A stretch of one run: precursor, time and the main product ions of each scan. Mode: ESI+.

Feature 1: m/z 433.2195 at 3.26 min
433.218 100
387.177 43
431.205 29
292.128 25
349.159 22
293.128 20
274.115 16
388.185 15
346.172 14
399.210 14

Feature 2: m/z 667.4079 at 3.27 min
522.292 100
523.296 32
391.196 20
381.216 20
524.303 18
259.197 13
262.141 13
383.221 12
410.221 10
667.404 10

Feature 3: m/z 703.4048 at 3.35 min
703.403 100
576.304 77
578.292 16
401.227 15
349.203 15
335.180 14
577.305 13
379.235 13
391.184 13
363.121 12

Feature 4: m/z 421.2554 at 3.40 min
421.256 100
419.243 68
418.327 24
419.336 16
219.100 8
418.264 8
419.174 7
223.061 7
343.182 7
261.136 6

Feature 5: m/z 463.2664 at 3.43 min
463.263 100
417.227 34
461.252 31
445.251 25
235.063 14
290.189 14
376.220 14
241.122 14
347.183 13
207.100 12

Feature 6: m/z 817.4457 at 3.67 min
437.192 100
403.241 25
438.197 25
401.227 15
404.246 12
402.231 9
400.218 4
419.236 4
405.250 4
413.222 4

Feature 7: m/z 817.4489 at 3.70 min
437.192 100
438.195 27
401.229 22
403.246 17
439.202 6
404.250 5
402.234 5
405.251 4
463.279 4
400.218 4

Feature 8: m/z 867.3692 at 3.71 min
453.166 100
454.168 23
437.197 20
455.162 18
438.195 7
456.170 6
424.034 3
252.999 3
457.209 3
182.832 3

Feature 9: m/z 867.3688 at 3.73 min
453.167 100
454.170 25
437.192 20
455.167 15
438.198 10
452.303 4
865.432 3
451.240 3
474.708 3
346.204 3

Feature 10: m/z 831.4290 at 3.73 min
437.192 100
417.224 39
438.197 23
418.227 19
371.183 13
419.238 13
453.170 11
234.122 9
439.198 8
415.208 6

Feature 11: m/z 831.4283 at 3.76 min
437.193 100
417.225 82
438.196 35
418.226 21
421.249 15
439.200 14
419.235 12
371.183 10
234.120 9
415.209 8

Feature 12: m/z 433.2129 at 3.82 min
433.217 100
347.152 97
335.178 68
279.111 65
277.108 61
431.210 60
233.080 52
269.132 52
313.144 52
141.930 51

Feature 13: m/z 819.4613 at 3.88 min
437.190 100
438.193 24
405.260 18
406.264 10
403.241 7
449.282 5
439.194 5
399.206 5
355.171 4
428.262 3

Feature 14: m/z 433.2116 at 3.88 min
433.216 100
431.205 95
414.198 45
417.231 40
411.408 32
307.848 30
412.814 30
345.200 29
347.145 29
389.152 29

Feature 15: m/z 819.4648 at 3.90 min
437.194 100
405.257 27
438.195 25
439.200 11
406.265 9
417.229 5
404.230 5
441.193 5
450.726 4
464.266 4

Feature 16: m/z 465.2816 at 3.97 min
465.282 100
377.192 36
263.125 24
463.265 19
178.093 11
291.163 11
207.100 8
447.275 8
281.105 7
365.189 7

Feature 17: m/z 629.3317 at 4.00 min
629.331 100
556.304 20
430.250 11
593.352 11
309.170 10
567.285 10
602.321 10
600.320 10
377.175 10
408.137 10

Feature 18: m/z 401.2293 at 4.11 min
401.231 100
399.214 54
285.093 7
357.170 6
323.153 6
399.315 6
289.164 6
366.205 5
146.113 5
263.054 5

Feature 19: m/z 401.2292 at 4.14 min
401.231 100
399.212 47
365.014 14
290.188 13
136.981 11
149.095 10
284.993 10
292.011 10
339.094 10
126.858 10

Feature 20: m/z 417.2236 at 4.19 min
417.224 100
331.149 47
415.206 25
234.123 21
371.184 20
179.066 14
399.213 12
285.145 10
400.219 10
207.103 9

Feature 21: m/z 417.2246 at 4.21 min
417.223 100
331.152 36
234.122 32
415.210 22
399.214 15
285.143 15
290.150 13
371.184 12
179.067 11
178.098 11

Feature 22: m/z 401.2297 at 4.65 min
401.229 100
399.213 30
355.191 8
219.099 7
270.163 6
259.123 4
229.123 4
245.154 4
331.188 4
275.124 4

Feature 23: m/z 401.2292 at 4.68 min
401.230 100
399.215 53
219.099 36
314.191 28
257.108 20
355.182 18
259.133 17
322.111 11
313.170 11
331.189 11

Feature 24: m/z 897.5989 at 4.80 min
611.382 100
229.074 62
307.159 54
325.169 54
211.063 46
343.178 40
247.085 38
383.172 23
612.387 22
479.268 21

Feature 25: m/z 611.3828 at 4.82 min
229.072 100
211.064 60
307.155 49
325.165 34
343.181 29
247.087 25
344.176 21
227.033 16
323.144 16
361.191 15

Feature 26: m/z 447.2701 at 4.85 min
445.255 100
325.172 69
215.149 67
427.282 60
383.217 57
447.270 55
401.222 52
171.037 45
247.085 45
287.741 42

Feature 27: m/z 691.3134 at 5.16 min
691.318 100
357.206 7
363.213 6
339.189 5
347.217 5
569.320 5
570.315 4
379.181 4
377.227 4
553.135 4

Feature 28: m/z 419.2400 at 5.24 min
419.238 100
287.161 51
417.226 35
179.067 24
385.233 16
259.132 16
219.096 15
291.125 13
233.113 11
309.205 10

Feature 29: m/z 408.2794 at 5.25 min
408.285 100
229.071 99
309.204 72
161.144 59
246.136 54
133.067 50
279.049 47
388.283 44
340.163 43
185.029 43

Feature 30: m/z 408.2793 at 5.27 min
408.280 100
289.090 62
259.127 57
379.253 56
269.027 52
406.207 51
177.166 51
241.895 51
363.261 51
381.205 51

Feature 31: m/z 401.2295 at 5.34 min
401.229 100
399.215 10
373.175 8
136.120 8
201.041 7
142.008 6
315.154 6
382.134 5
233.119 5
339.217 5

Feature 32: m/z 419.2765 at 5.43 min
419.274 100
417.225 20
385.243 17
288.163 9
287.163 8
331.153 8
305.195 7
195.033 7
401.231 7
246.161 7

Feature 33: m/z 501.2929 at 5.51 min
501.290 100
385.231 11
431.271 9
288.156 7
414.259 6
161.109 6
311.148 6
107.084 6
455.140 6
301.211 6

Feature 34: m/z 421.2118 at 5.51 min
385.233 100
419.277 29
386.239 20
219.095 19
419.242 14
421.208 14
249.045 7
280.695 6
387.243 6
330.061 6

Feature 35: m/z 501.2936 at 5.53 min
501.295 100
270.144 21
431.278 11
432.281 11
385.235 10
388.209 10
204.173 9
178.065 8
248.165 8
338.167 8

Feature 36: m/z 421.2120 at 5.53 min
385.236 100
386.236 39
419.275 32
421.215 13
387.237 9
346.208 8
219.098 7
350.740 5
309.187 5
135.082 5

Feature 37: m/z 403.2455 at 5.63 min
403.246 100
401.230 67
274.151 21
315.155 14
179.066 10
219.097 10
167.065 9
259.131 9
323.218 7
220.103 7

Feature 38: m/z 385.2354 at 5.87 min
385.236 100
383.223 4
233.118 2
293.176 2
170.098 1
297.143 1
294.181 1
312.196 1
318.151 1
182.160 1

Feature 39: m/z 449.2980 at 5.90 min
449.300 100
447.269 59
432.279 17
303.231 16
447.227 14
190.071 13
207.097 13
418.669 13
339.279 13
373.173 12

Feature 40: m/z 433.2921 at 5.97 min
433.292 100
431.274 30
411.376 11
171.078 10
249.044 10
386.243 10
167.062 10
401.210 10
189.124 9
200.155 9

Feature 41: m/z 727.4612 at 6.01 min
727.459 100
385.237 87
361.237 37
386.238 31
363.250 21
389.262 17
364.264 17
365.261 16
387.253 16
362.235 16

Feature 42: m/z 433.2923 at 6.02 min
433.295 100
369.282 17
235.063 12
431.274 11
253.076 11
395.297 10
430.253 10
266.156 9
322.261 9
161.096 8

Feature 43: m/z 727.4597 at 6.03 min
727.457 100
385.233 55
361.234 40
387.251 31
386.241 30
362.240 27
363.248 14
403.241 13
389.268 12
363.301 11

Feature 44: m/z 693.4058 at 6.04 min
231.098 100
359.219 93
341.204 20
375.180 18
360.225 18
385.236 12
124.935 10
361.227 10
271.096 10
232.098 10

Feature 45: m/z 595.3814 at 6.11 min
595.381 100
430.281 26
593.331 15
407.771 13
430.797 12
279.241 11
121.067 11
531.415 11
265.111 10
281.118 10

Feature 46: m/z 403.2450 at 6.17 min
403.244 100
401.227 40
314.153 12
341.200 10
330.090 9
219.099 9
342.205 9
384.301 8
281.175 8
375.183 8

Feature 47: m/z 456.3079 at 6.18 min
456.309 100
370.233 36
385.228 24
343.220 22
371.233 18
239.097 15
387.252 15
453.290 12
233.120 10
255.179 10

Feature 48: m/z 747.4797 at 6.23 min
387.249 100
385.234 83
386.239 18
388.253 18
389.257 4
433.298 2
383.221 2
385.749 2
319.222 2
387.344 1

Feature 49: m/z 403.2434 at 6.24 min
403.242 100
401.229 26
387.247 10
377.199 10
219.098 9
345.185 8
138.129 7
231.130 7
374.677 7
233.235 7

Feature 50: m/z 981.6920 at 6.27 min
667.445 100
353.198 75
335.189 60
211.064 44
229.073 35
668.447 34
371.210 34
383.171 30
507.297 24
247.085 20

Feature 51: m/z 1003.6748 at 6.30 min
353.199 100
335.190 88
371.213 76
667.443 75
689.423 73
229.074 73
211.062 63
375.184 63
247.088 36
671.423 34

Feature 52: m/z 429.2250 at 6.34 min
429.225 100
329.241 14
363.253 13
217.128 13
353.204 12
379.308 11
229.077 11
427.284 10
427.232 10
282.157 9

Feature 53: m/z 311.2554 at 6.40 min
311.255 100
125.097 11
295.225 10
148.812 9
183.058 9
309.136 9
300.969 8
227.067 8
277.219 8
141.125 8

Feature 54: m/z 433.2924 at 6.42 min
433.293 100
337.234 10
431.276 8
207.097 5
319.222 5
229.072 4
338.235 4
217.156 3
183.126 3
247.083 3

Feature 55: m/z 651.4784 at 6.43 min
337.235 100
207.099 41
338.237 21
339.246 8
208.101 8
319.222 6
341.206 4
353.195 4
235.129 4
229.078 4

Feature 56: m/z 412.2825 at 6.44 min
337.232 100
412.279 65
310.176 45
207.097 29
395.292 21
359.244 13
153.128 13
211.062 12
338.235 11
298.181 11

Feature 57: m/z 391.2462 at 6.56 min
391.246 100
389.266 11
388.254 2
311.254 1
221.116 1

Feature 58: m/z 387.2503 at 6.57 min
387.249 100
385.233 22
305.210 14
137.058 5
311.255 4
351.246 3
233.107 2
331.265 2
175.073 2
343.147 2

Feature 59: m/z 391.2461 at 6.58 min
391.246 100
389.265 10
388.253 5

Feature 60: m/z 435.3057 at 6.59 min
435.305 100
433.291 40
397.316 13
417.260 11
305.064 9
159.122 9
216.096 9
250.155 9
141.151 8
197.030 8

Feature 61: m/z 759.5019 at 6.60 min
391.245 100
392.248 30
387.249 23
388.253 15
389.264 6
401.235 5
392.306 4
393.254 4
299.155 4
333.170 4

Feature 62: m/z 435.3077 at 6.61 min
435.307 100
433.290 26
337.234 7
133.064 5
233.116 5
138.075 4
277.184 4
173.128 4
359.223 4
315.218 3

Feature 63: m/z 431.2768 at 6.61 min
431.273 100
429.315 42
226.955 25
397.304 16
305.255 13
413.299 13
265.912 12
385.227 12
366.215 11
326.124 11

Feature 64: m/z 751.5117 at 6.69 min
387.249 100
388.254 20
389.262 11
391.246 5
385.232 5
233.122 4
386.237 2
337.240 2
402.231 2
395.145 2

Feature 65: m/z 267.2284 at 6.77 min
181.116 100
143.083 98
232.069 96
254.169 96
98.972 94
167.113 94
201.028 85
243.055 85
137.127 83
222.112 83

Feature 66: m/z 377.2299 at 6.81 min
377.231 100
311.254 21
375.252 13
139.076 7
149.061 7
91.000 7
301.142 7
279.120 6
315.693 6
348.226 6

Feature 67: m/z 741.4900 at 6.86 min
377.231 100
387.251 38
378.234 19
388.254 10
379.237 4
389.259 2

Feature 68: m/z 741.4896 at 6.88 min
377.231 100
387.251 50
378.234 21
388.253 13
389.229 4
389.265 4
379.235 2
377.310 1
267.073 1
390.267 1

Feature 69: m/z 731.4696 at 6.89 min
377.230 100
387.249 28
378.237 13
388.253 9
365.266 6
375.234 5
366.269 4
372.294 4
229.069 4
369.240 4

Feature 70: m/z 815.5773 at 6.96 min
387.251 100
451.318 44
388.253 37
452.320 18
217.124 11
263.093 10
451.279 10
449.218 10
390.271 10
453.299 9

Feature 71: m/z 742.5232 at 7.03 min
387.250 100
388.252 38
378.260 34
377.227 23
389.261 15
379.270 7
385.232 7
203.100 4
390.262 3
452.316 3

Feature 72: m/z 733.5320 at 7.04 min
378.261 100
377.230 48
379.263 38
387.250 22
388.261 10
380.266 10
365.269 6
389.264 6
369.239 5
366.189 5

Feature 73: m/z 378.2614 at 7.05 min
378.261 100
376.316 4
331.258 4
267.235 1
135.117 1
291.162 1
219.135 1
309.684 1
81.030 1
294.263 1

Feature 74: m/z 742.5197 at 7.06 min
387.250 100
377.229 40
388.252 28
389.264 19
378.262 14
417.299 13
345.197 12
376.320 9
379.266 9
311.254 8

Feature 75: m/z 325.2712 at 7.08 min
325.271 100
277.177 21
137.063 14
305.248 10
165.091 9
169.103 8
223.119 8
286.120 8
286.304 7
166.040 7

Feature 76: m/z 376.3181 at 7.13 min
376.317 100
212.069 6
183.077 6
374.314 6
344.199 5
361.284 5
374.381 5
251.160 5
167.108 5
197.100 5

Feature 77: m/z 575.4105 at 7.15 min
575.413 100
332.670 13
283.141 13
181.122 12
483.285 12
441.323 12
82.008 11
256.061 10
280.902 10
570.033 10

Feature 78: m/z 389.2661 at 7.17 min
389.267 100
387.250 26
231.098 1
250.172 1
359.169 1
192.135 1
307.222 1
311.248 1
159.114 1
260.176 1

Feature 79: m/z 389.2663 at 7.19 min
389.267 100
387.250 34
221.132 1
250.181 1
330.217 1
235.124 1
374.299 1
200.096 1
318.694 1
338.679 1

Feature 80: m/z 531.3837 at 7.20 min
531.381 100
529.314 25
529.345 19
375.704 12
529.431 12
468.385 11
346.259 10
252.010 10
245.116 9
253.133 9

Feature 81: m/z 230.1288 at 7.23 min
219.122 100
230.128 46
175.145 40
221.121 35
210.112 34
218.838 32
165.120 32
190.107 31
151.143 31
209.132 31

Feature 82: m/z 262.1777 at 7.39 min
262.177 100
149.092 13
219.123 10
253.148 9
245.063 9
97.063 9
185.065 9
193.997 9
237.112 9
249.133 8

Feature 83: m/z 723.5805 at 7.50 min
374.304 100
495.371 62
392.310 39
285.174 38
267.164 36
303.186 36
375.307 25
513.382 19
496.377 16
721.443 10

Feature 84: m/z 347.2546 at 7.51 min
347.255 100
285.171 36
267.164 30
303.182 29
268.168 24
345.237 21
286.183 16
345.204 14
304.186 13
329.241 11

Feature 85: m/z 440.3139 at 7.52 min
310.177 100
440.313 87
311.178 18
374.303 16
422.298 12
185.083 7
437.302 6
198.089 6
438.303 5
312.181 4

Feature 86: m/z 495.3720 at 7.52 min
267.162 100
303.185 80
285.173 68
455.310 57
495.371 54
371.298 48
380.305 46
493.313 44
229.213 39
371.799 29

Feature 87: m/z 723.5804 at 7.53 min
374.300 100
495.368 82
303.183 70
267.160 58
285.175 49
392.313 32
375.306 28
721.446 23
513.384 20
496.373 20

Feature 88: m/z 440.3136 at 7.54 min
440.313 100
310.176 71
437.305 18
311.181 16
374.300 12
422.307 12
185.079 6
438.304 6
299.184 6
186.083 5

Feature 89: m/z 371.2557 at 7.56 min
371.252 100
369.293 27
369.242 17
273.177 13
324.251 11
324.289 7
267.158 7
284.216 7
357.763 6
232.154 6

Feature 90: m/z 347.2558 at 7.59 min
347.254 100
345.236 11
303.182 9
267.160 8
147.112 7
285.171 7
345.202 4
301.212 4
121.064 4
308.196 4

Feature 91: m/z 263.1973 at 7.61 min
263.199 100
261.132 15
139.118 12
172.100 11
229.225 10
229.057 9
242.875 9
124.988 9
191.111 9
252.139 9

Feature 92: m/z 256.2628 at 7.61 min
256.263 100
109.066 6
224.054 6
232.115 5
123.113 5
223.214 5
124.000 5
88.112 5
147.028 5
235.188 5

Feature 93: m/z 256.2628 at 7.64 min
256.263 100
92.989 8
159.125 7
219.062 7
153.062 7
224.072 7
115.007 7
179.970 6
123.115 6
178.988 6

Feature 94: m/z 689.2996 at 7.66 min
689.299 100
582.320 27
610.321 25
392.307 14
273.177 13
686.384 13
593.323 13
537.280 11
321.201 11
552.301 10

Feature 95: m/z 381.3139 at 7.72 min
363.303 100
364.308 41
381.317 26
267.162 21
285.174 17
379.297 14
158.103 14
223.151 13
312.193 13
349.139 13

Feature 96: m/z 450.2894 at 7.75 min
450.289 100
447.279 80
448.273 80
369.192 69
429.333 66
267.160 63
309.207 62
133.115 59
171.138 58
321.243 57

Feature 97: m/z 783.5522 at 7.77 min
371.255 100
372.257 37
433.293 16
435.283 16
436.282 13
373.263 9
375.252 8
374.305 8
434.299 8
415.308 7

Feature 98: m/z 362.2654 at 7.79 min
362.265 100
275.163 21
234.159 11
226.950 6
247.209 6
149.080 6
331.274 6
91.055 6
180.994 6
204.043 6

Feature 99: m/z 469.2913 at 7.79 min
469.293 100
343.225 10
344.227 6
466.537 3
371.255 3
467.292 2
392.274 1
361.230 1
467.534 1
155.101 1

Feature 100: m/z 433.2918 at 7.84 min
433.290 100
431.315 31
431.272 15
347.222 12
304.119 11
415.282 11
133.099 11
197.130 11
229.816 8
352.288 7

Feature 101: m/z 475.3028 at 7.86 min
435.288 100
475.304 49
436.289 33
473.336 13
472.309 11
433.321 9
473.369 9
473.279 9
453.313 8
274.824 7

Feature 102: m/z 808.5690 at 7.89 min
469.291 100
470.294 32
362.264 10
471.300 6
343.221 5
363.267 3
467.274 3
466.527 3
470.368 3
465.274 2

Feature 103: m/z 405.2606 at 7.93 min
405.260 100
263.124 11
149.022 5
403.245 4
299.187 4
267.212 4
264.121 4
303.210 4
368.145 3
263.093 3

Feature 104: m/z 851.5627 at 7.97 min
469.292 100
405.260 82
470.293 24
475.301 11
439.318 11
849.510 10
198.994 10
309.054 10
433.296 10
277.078 10

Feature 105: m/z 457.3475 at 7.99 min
457.348 100
455.320 25
234.133 17
362.265 13
211.015 13
390.758 13
330.827 12
387.244 12
395.297 12
455.183 12

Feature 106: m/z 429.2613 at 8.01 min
415.278 100
427.309 69
145.105 61
429.258 49
413.299 41
373.188 36
226.952 35
119.052 33
180.041 32
282.050 29

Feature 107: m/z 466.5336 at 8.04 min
466.531 100
343.225 37
210.111 18
161.056 18
435.295 18
110.106 16
287.687 16
173.094 15
190.086 15
220.088 15

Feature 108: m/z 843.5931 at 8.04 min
433.292 100
434.296 36
415.282 18
435.303 8
416.281 7
405.259 4
434.366 4
417.290 4
312.334 3
438.303 3

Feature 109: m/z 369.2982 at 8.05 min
369.297 100
299.190 12
145.098 8
367.306 7
322.235 6
281.181 5
148.118 5
222.228 5
317.191 4
367.213 4

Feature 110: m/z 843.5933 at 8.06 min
433.290 100
415.280 41
434.304 24
405.260 15
374.847 12
463.225 12
503.340 11
429.256 11
407.272 11
464.361 10

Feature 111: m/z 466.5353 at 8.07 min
466.531 100
343.220 24
447.835 23
336.171 22
434.284 20
451.266 20
152.105 20
202.054 20
180.009 19
232.118 19

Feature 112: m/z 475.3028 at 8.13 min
475.302 100
435.282 40
362.227 28
433.271 21
436.285 16
459.307 14
453.293 12
363.232 11
437.297 11
333.197 10

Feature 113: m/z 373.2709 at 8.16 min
373.270 100
371.257 20
370.304 20
327.228 15
255.195 15
259.996 15
172.887 14
221.946 14
254.912 14
304.178 14

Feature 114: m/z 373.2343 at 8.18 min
373.236 100
371.258 6
251.224 2
340.264 2
338.149 2
317.201 2
337.088 2
138.089 2
235.011 2
370.235 2

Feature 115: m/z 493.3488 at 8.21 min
493.349 100
453.293 49
435.285 34
391.243 30
455.310 25
169.051 21
393.261 20
449.290 19
350.247 19
405.263 19

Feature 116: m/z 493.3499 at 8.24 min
493.350 100
391.246 22
453.294 21
393.263 10
435.283 10
454.299 8
455.315 8
350.244 8
392.252 7
349.232 7

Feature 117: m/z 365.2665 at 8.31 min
263.162 100
365.265 74
347.254 14
363.240 12
299.194 10
234.156 9
222.162 9
264.164 9
165.090 8
363.275 7

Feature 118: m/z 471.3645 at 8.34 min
471.365 100
469.293 17
200.953 7
250.222 7
376.281 6
431.316 6
109.071 6
317.123 5
326.729 5
339.236 5

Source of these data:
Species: Cyanobacteria
MS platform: maXis
Preparation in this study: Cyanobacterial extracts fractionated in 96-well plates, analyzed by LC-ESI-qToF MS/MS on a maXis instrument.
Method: LC-ESI-qToF MS/MS, maXis
Study: Cyanobacteria
